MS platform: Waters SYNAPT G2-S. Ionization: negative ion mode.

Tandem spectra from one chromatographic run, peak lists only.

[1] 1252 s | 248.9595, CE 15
ABUNDANT (30-100%): [155.9111 165.9026 216.8715]

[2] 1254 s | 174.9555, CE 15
ABUNDANT (30-100%): [130.9625 130.9675 156.9105]

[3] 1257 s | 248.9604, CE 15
ABUNDANT (30-100%): [136.9323 140.9035 148.1905 170.9013 204.0365]

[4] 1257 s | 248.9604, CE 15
LESS ABUNDANT (5-30%): [86.8984]
ABUNDANT (30-100%): [112.9865 120.8762 138.9208 142.8954 158.9236]

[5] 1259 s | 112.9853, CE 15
ABUNDANT (30-100%): [99.9272]

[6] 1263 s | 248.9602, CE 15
LESS ABUNDANT (5-30%): [152.9191 176.8019 177.0954 184.8773]
ABUNDANT (30-100%): [162.8532 173.0457]

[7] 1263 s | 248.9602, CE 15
ABUNDANT (30-100%): [178.8716 188.8038 216.8346]

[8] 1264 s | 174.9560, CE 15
ABUNDANT (30-100%): [87.8707 137.9343 140.9373 155.0366 174.9548]

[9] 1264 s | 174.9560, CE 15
ABUNDANT (30-100%): [130.9686]

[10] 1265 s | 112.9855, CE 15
ABUNDANT (30-100%): [52.6151 62.3131 78.3827 88.2010]

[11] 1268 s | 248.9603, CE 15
LESS ABUNDANT (5-30%): [149.0952 159.8865 180.9120]
ABUNDANT (30-100%): [112.9869 136.9249]

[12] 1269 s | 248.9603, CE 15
ABUNDANT (30-100%): [119.0826 136.9232 180.9208 188.9324 206.9956 207.0841 212.8540]

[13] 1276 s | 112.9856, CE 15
ABUNDANT (30-100%): [51.6041 62.7626 95.6801]

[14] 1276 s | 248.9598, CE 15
ABUNDANT (30-100%): [176.1884 180.9085 180.9212 230.8473]

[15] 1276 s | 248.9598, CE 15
ABUNDANT (30-100%): [219.4590]

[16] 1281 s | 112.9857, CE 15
ABUNDANT (30-100%): [74.5268 82.1893]

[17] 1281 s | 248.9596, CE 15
ABUNDANT (30-100%): [129.3083 152.8961 166.8664]

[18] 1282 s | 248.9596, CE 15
ABUNDANT (30-100%): [214.8802 228.8369]

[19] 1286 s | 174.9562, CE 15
LESS ABUNDANT (5-30%): [98.5832]
ABUNDANT (30-100%): [126.6557 130.9672 148.4647]

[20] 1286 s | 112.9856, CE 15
ABUNDANT (30-100%): [53.9765 59.4846 63.3249 91.4532 107.8712]

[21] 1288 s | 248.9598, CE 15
LESS ABUNDANT (5-30%): [135.9148]
ABUNDANT (30-100%): [136.9319 165.9820 214.8778 230.1381]

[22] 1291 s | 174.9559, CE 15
ABUNDANT (30-100%): [58.5070 110.0528 164.5969]

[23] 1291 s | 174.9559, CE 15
ABUNDANT (30-100%): [102.9713 130.9694]

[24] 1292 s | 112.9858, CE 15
LESS ABUNDANT (5-30%): [52.2817]
ABUNDANT (30-100%): [73.2367 74.1220 74.4178]

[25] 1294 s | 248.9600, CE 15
ABUNDANT (30-100%): [53.0601 92.9201 112.9848 112.9999 148.8988 152.8970 180.9331 187.1102 197.9262]

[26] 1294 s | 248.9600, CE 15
ABUNDANT (30-100%): [116.9293 136.9242 152.9190 156.9090 168.8609 189.0516]

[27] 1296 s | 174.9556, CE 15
ABUNDANT (30-100%): [82.6298]

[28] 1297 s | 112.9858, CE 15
ABUNDANT (30-100%): [50.0098 52.0473 65.4511 83.5263 94.4059 104.5826]

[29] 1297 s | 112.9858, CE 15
ABUNDANT (30-100%): [97.1333]

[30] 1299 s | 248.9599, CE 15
LESS ABUNDANT (5-30%): [75.0613 163.9562]
ABUNDANT (30-100%): [112.9861 136.9251 159.8940 199.9336 211.8593]

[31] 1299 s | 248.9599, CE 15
ABUNDANT (30-100%): [152.9153 158.9207 159.9660 168.8893 232.8676]

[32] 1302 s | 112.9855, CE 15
LESS ABUNDANT (5-30%): [80.4830 101.8692]
ABUNDANT (30-100%): [67.2353 86.8328 97.2916 100.9354]

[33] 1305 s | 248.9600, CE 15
LESS ABUNDANT (5-30%): [84.1186 96.8865 136.9321 158.9083 158.9237 182.0801]
ABUNDANT (30-100%): [60.9930 68.0417 112.9860 132.1402 218.8984]

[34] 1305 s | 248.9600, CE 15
ABUNDANT (30-100%): [112.8419 163.0188]

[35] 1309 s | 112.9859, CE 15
ABUNDANT (30-100%): [65.8432]

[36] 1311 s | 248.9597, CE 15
ABUNDANT (30-100%): [51.0022 127.1194 136.9231 139.9553 216.9228]

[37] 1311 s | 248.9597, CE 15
ABUNDANT (30-100%): [136.9292]

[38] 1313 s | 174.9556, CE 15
ABUNDANT (30-100%): [102.9719]

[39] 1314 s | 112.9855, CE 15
ABUNDANT (30-100%): [56.4920]

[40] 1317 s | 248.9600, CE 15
ABUNDANT (30-100%): [147.8112 148.9230 158.9120 178.9113 180.9153 184.8753 226.2021 230.8637]

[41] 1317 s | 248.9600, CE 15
ABUNDANT (30-100%): [136.9225 136.9334 155.4866]

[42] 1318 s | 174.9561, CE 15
ABUNDANT (30-100%): [158.9004]

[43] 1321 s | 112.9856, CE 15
ABUNDANT (30-100%): [64.1881 71.3512]

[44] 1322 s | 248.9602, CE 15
LESS ABUNDANT (5-30%): [217.0859]
ABUNDANT (30-100%): [123.1217 135.8612 165.1272 186.8680 200.8308]

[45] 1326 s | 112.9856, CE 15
ABUNDANT (30-100%): [59.1589 71.3228]

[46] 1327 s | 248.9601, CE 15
ABUNDANT (30-100%): [99.9756 112.9859 132.9271 145.1088 193.8445]

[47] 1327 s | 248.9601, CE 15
ABUNDANT (30-100%): [152.8990 168.8907]

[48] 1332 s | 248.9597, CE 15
ABUNDANT (30-100%): [94.9820 134.8486 153.8548 168.8910 176.9287 182.9071 202.1220 230.8193 246.0137]

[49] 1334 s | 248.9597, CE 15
ABUNDANT (30-100%): [112.9860 168.8635 186.8979 201.8299]

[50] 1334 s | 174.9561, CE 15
ABUNDANT (30-100%): [86.9773 87.0720 96.0702 102.9722 136.1076]

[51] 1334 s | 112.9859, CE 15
ABUNDANT (30-100%): [73.8399]
